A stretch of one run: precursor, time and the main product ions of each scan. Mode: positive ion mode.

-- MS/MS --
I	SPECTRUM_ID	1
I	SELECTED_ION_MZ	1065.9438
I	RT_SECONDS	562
M/Z        intensity
149.0228   0.09
167.0335   0.02
261.1479   0.03
279.1577   0.05
360.3560   0.04
391.2826   1.00
408.3060   0.03
640.6277   0.56
675.6663   0.30
1065.9391  0.21

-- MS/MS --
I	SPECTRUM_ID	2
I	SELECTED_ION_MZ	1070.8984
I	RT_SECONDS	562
M/Z        intensity
413.2670   0.63
663.4556   0.03
680.6224   0.74
1070.8995  1.00

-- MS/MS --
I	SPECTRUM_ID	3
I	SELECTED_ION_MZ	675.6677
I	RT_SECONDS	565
M/Z        intensity
360.3524   0.15
640.6296   1.00
658.6402   0.03
675.6678   0.13

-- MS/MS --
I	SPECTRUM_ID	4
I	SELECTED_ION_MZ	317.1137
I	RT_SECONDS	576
M/Z        intensity
59.0658    0.01
86.0982    0.01
88.1132    0.03
98.9741    0.02
102.1286   0.02
128.9527   0.06
168.9498   0.01
210.9982   0.02
246.2276   0.01
248.9665   0.01
254.9849   0.01
256.9625   0.15
258.1765   0.01
270.9542   0.01
282.2156   0.01
282.2581   0.02
298.8954   0.02
299.1594   0.02
300.1435   0.01
300.2599   0.02
300.2830   0.02
317.1151   1.00

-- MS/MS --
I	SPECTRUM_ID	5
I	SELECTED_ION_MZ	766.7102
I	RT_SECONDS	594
M/Z        intensity
102.1275   0.03
285.2483   0.03
465.4088   0.03
467.4114   0.64
481.4384   0.04
493.4206   0.64
495.4406   0.63
507.4251   0.07
509.4548   0.14
521.4573   1.00
523.4681   0.35
535.4720   0.03
549.4894   0.62
551.5098   0.10
577.5096   0.13
577.5334   0.10
580.5424   0.05
581.5374   0.08
581.5646   0.04
713.7062   0.04
748.7529   0.14
749.5024   0.19

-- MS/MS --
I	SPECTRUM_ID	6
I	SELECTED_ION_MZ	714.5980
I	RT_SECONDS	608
M/Z        intensity
147.1142   0.02
161.1322   0.03
175.1463   0.02
233.2241   0.03
243.2121   0.03
261.2683   0.02
367.3347   0.04
368.3444   0.02
369.3514   1.00
654.1404   0.02
714.6020   0.44

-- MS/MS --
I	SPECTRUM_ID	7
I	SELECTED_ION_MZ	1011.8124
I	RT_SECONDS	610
M/Z        intensity
59.0627    0.03
926.7312   0.10
929.7540   0.01
951.7430   0.12
953.7513   0.09
967.7151   0.01
967.7451   0.01
967.7768   0.01
1011.8138  1.00

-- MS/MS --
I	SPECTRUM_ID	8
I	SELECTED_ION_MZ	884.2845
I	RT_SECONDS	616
M/Z        intensity
563.5099   0.04
575.4935   0.01
575.5236   0.01
578.8370   0.01
579.8240   0.21
580.8298   0.20
581.8387   0.08
585.4843   0.01
587.5025   0.01
599.5059   0.01
601.5334   0.01
610.8799   0.01
611.8799   0.11
612.8879   0.10
613.8942   0.03
614.9033   0.01
866.8344   0.02
867.7302   0.01
877.7352   0.03
881.4895   0.01
884.2890   1.00

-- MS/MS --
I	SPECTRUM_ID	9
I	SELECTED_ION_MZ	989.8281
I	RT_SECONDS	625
M/Z        intensity
59.0619    0.04
904.7427   0.10
929.7460   0.16
930.7293   0.01
931.7587   0.06
945.7333   0.01
972.8410   0.01
989.8294   1.00

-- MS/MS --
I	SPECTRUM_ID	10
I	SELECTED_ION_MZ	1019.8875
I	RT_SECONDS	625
M/Z        intensity
88.1120    0.08
89.1167    0.01
375.2346   0.01
603.5380   0.02
649.5375   0.02
853.7247   0.12
855.7161   0.02
855.7425   0.04
879.7426   0.25
903.7376   0.14
915.7461   0.03
953.7592   0.01
953.7828   0.03
959.6620   0.02
959.7011   0.05
959.7396   0.03
959.7609   0.01
960.8188   0.02
1002.7108  0.02
1002.7481  0.01
1002.8024  0.01
1019.8730  1.00

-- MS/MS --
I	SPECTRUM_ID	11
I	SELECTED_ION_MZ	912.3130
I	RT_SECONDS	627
M/Z        intensity
606.8469   0.02
607.8535   0.22
608.8605   0.23
609.8677   0.22
610.8740   0.16
611.8792   0.12
612.8846   0.07
613.8905   0.03
894.8671   0.01
912.3160   1.00

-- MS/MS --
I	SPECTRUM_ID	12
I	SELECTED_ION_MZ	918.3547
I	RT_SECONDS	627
M/Z        intensity
611.9282   0.05
612.8852   0.35
613.8910   0.97
614.8995   0.35
615.5229   0.06
615.8961   0.08
915.4258   0.05
918.3525   1.00

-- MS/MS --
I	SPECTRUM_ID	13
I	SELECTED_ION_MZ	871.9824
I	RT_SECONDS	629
M/Z        intensity
59.0643    0.08
266.9817   0.22
573.4802   0.16
600.5052   1.00
784.5416   0.19
784.5850   0.19

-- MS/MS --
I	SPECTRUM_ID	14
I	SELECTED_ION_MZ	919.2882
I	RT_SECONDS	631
M/Z        intensity
612.8875   0.13
613.8914   0.80
614.8948   1.00
615.9019   0.19
916.4203   0.04

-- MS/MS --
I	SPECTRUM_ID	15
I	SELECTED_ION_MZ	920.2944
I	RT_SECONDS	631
M/Z        intensity
612.8876   0.03
613.8929   0.40
614.8961   0.90
615.8992   1.00
616.9008   0.06
917.4181   0.04

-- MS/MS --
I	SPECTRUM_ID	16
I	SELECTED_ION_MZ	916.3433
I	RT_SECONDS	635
M/Z        intensity
602.5208   0.01
610.8730   0.03
611.8798   0.33
612.8860   0.31
613.8910   0.12
614.8965   0.01
616.5403   0.01
617.5451   0.01
618.5517   0.01
916.3412   1.00

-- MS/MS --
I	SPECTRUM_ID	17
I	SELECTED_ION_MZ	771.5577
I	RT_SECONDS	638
M/Z        intensity
147.1165   0.01
161.1356   0.01
343.1915   0.44
369.3515   0.15
403.2250   0.02
771.5564   1.00

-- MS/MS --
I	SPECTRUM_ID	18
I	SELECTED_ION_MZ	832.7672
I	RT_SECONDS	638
M/Z        intensity
261.2168   0.02
343.1958   0.03
344.2033   0.02
370.3551   0.02
533.4841   0.05
535.5045   0.12
535.5333   0.03
537.5222   0.57
559.5099   0.32
561.5244   0.09
563.5402   0.05
573.4840   0.12
573.5247   0.01
575.5027   0.05
587.5464   0.03
589.5527   0.04
771.5782   0.02
772.5612   0.18
797.7662   0.03
815.7562   0.16
815.8778   0.02
832.7733   1.00

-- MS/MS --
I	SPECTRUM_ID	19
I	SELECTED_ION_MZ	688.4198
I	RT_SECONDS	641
M/Z        intensity
149.0218   0.48
150.0267   0.13
151.0393   0.04
167.0416   0.06
169.0382   0.08
205.0832   0.07
206.0871   0.21
279.1576   0.30
280.1626   0.34
281.1661   0.23
296.1812   0.08
343.0157   0.09
369.3433   0.36
369.3562   0.27
391.2801   0.42
391.2982   0.20
392.2876   1.00
392.3030   0.13
393.2918   0.74
671.4856   0.24
671.5276   0.15
688.4126   0.12

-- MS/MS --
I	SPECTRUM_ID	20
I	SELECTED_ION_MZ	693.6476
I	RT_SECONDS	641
M/Z        intensity
161.1321   0.02
244.2165   0.02
369.3499   0.28
370.3542   0.88
371.3579   1.00
372.3596   0.40
413.2655   0.03
414.2705   0.06
415.2755   0.06
676.6041   0.06

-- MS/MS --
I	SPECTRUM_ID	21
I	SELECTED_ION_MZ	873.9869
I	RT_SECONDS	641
M/Z        intensity
59.0622    0.10
340.2934   0.06
573.4778   0.15
574.4881   0.08
574.5087   0.96
575.4848   0.64
575.5289   0.24
576.4925   0.08
576.5219   1.00
576.5677   0.84
577.5164   0.40
588.5410   0.32
599.5015   0.49
600.5170   0.61
601.5308   0.33
602.5151   0.25
602.5611   0.25
695.5713   0.26
786.5970   0.98
856.7569   0.20

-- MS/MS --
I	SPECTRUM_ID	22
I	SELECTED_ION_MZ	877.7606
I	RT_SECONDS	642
M/Z        intensity
265.2520   0.02
575.5021   0.06
576.5074   0.11
577.5188   0.67
578.5222   1.00
579.5345   0.04
580.5366   0.07
603.5352   0.43
604.5382   0.80
606.5541   0.04
860.7800   0.08
875.0077   0.03

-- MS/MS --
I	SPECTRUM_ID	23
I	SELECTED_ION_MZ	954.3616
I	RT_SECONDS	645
M/Z        intensity
317.2810   0.02
339.2888   0.02
577.5219   0.04
599.5012   0.02
601.5190   0.05
603.5300   0.27
605.5497   0.06
606.5566   0.13
607.5564   0.05
627.5342   0.17
629.5514   0.11
631.5669   0.14
652.5356   0.02
653.5479   0.03
654.5557   0.02
655.5656   0.56
657.5808   0.10
681.5825   0.05
919.8118   0.04
937.8182   0.34
951.7923   0.02
954.3569   1.00

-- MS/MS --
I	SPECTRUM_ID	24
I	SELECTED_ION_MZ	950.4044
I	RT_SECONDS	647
M/Z        intensity
301.1433   0.04
302.1432   0.01
577.5045   0.01
602.5009   0.01
603.5377   0.03
605.5531   0.01
612.8658   0.01
612.9288   0.01
613.8967   0.15
614.8916   0.02
644.9564   0.01
645.9467   0.29
646.9409   0.02
646.9681   0.01
651.5447   0.03
672.5878   0.01
865.7549   0.01
933.7875   0.02
933.8233   0.01
950.4058   1.00

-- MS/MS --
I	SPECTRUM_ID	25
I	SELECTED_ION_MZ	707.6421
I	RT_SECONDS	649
M/Z        intensity
59.0625    0.30
59.0732    0.05
125.1284   0.01
317.1121   0.06
370.3678   0.07
384.3612   0.03
384.3822   0.07
385.3705   0.13
429.2219   0.07
429.2438   0.05
690.7113   0.23
707.6390   1.00

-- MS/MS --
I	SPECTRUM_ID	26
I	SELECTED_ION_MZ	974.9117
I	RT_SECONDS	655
M/Z        intensity
88.1121    0.09
577.5051   0.03
603.5408   0.03
629.5829   0.03
871.7928   0.02
872.7800   0.29
873.7786   1.00
892.8271   0.03
916.7684   0.06
916.7968   0.07
957.8180   0.07
957.9441   0.05

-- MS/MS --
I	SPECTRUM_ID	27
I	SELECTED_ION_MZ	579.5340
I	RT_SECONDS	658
M/Z        intensity
301.1405   1.00
579.5344   0.93

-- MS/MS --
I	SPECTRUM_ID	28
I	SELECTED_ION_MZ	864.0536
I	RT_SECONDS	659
M/Z        intensity
536.5106   0.02
562.5250   0.02
563.5389   0.53
564.5425   1.00
565.5522   0.03
566.5561   0.05
578.5224   0.03
589.5533   0.07
590.5566   0.17
591.5710   0.06
592.5723   0.14
603.5370   0.05
604.5338   0.14
618.5870   0.02
846.8010   0.20

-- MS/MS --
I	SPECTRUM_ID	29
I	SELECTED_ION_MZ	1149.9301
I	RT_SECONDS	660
M/Z        intensity
301.1396   0.03
871.7760   1.00
1086.8656  0.03
1089.7656  0.03
1149.9408  0.28

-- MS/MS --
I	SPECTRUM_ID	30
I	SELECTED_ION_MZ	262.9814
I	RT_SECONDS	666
M/Z        intensity
84.0772    0.03
88.1131    0.05
101.0097   0.18
102.1249   0.07
104.9920   0.76
132.1411   0.10
139.0753   0.08
143.0202   0.11
143.0320   0.11
143.0506   0.02
162.0029   0.02
180.9833   0.07
200.9228   0.03
203.0551   0.08
203.0802   0.14
203.1164   0.15
205.0723   0.10
262.9812   1.00

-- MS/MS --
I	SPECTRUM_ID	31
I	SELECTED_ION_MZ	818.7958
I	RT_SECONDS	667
M/Z        intensity
257.2521   0.01
503.4821   0.01
517.4973   0.05
519.5095   0.11
521.5230   0.30
531.5087   0.02
535.5373   0.01
545.5317   0.19
547.5527   0.09
549.5585   0.02
559.5414   0.07
561.5606   0.02
573.5445   0.01
573.5603   0.02
573.5884   0.03
575.5980   0.02
699.4918   0.01
715.1811   0.01
801.7341   0.01
801.7648   0.01
801.8420   0.04
818.7937   1.00

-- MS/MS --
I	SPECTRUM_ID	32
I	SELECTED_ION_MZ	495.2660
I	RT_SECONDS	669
M/Z        intensity
102.1262   0.02
301.1376   0.05
413.2650   1.00
477.2302   0.09
495.2706   0.15

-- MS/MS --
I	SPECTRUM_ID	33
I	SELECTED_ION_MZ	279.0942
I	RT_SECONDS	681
M/Z        intensity
93.0338    0.03
121.0280   0.12
149.0223   1.00
205.0851   0.12

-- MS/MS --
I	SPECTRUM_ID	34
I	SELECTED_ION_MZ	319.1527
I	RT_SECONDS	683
M/Z        intensity
88.1078    0.46
102.1267   0.40
104.9899   0.22
178.9979   0.19
198.9938   0.39
200.0593   0.49
226.9436   0.42
236.1286   0.21
242.9746   0.91
259.0958   0.45
259.1128   0.34
259.9951   0.11
260.9883   0.34
277.9593   0.47
284.1484   0.24
300.9278   0.12
301.0539   0.49
301.1396   0.73
301.1972   0.36
301.2168   0.12
302.1226   0.61
319.1540   1.00

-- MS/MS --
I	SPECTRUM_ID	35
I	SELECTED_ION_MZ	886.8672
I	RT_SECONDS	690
M/Z        intensity
559.5460   0.08
561.5566   0.02
563.5780   0.01
585.5562   0.02
587.5770   0.18
589.5917   0.36
613.5824   0.02
869.8314   0.07
886.8589   1.00

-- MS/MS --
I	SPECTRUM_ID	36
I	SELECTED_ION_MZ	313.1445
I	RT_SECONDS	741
M/Z        intensity
62.9827    0.02
80.9497    0.02
88.1110    0.03
91.0542    0.77
104.9932   0.04
105.0283   0.21
121.0283   0.03
144.9853   0.03
149.0222   1.00
187.0288   0.12
195.0083   0.04
205.0850   0.33
212.1310   0.03
222.1230   0.02
226.9864   0.18
230.9403   0.04
239.0668   0.03
244.9531   0.02
269.0344   0.39
295.2634   0.04
296.1944   0.04
313.1432   0.68

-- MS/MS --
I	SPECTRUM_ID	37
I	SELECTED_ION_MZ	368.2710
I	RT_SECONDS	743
M/Z        intensity
88.1124    1.00
89.1157    0.49
90.1191    0.07
199.9635   0.03
323.3126   0.03
368.2668   0.64

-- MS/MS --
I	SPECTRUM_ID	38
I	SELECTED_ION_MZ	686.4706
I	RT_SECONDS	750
M/Z        intensity
113.1324   0.02
149.0227   0.21
167.0332   0.05
205.0860   0.07
261.1483   0.03
279.1588   0.31
391.2816   1.00
408.3101   0.03

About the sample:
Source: Mus musculus
Strain: C57BL/6
Time: 24 weeks of age
Treatment: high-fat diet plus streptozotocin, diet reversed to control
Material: plasma
Data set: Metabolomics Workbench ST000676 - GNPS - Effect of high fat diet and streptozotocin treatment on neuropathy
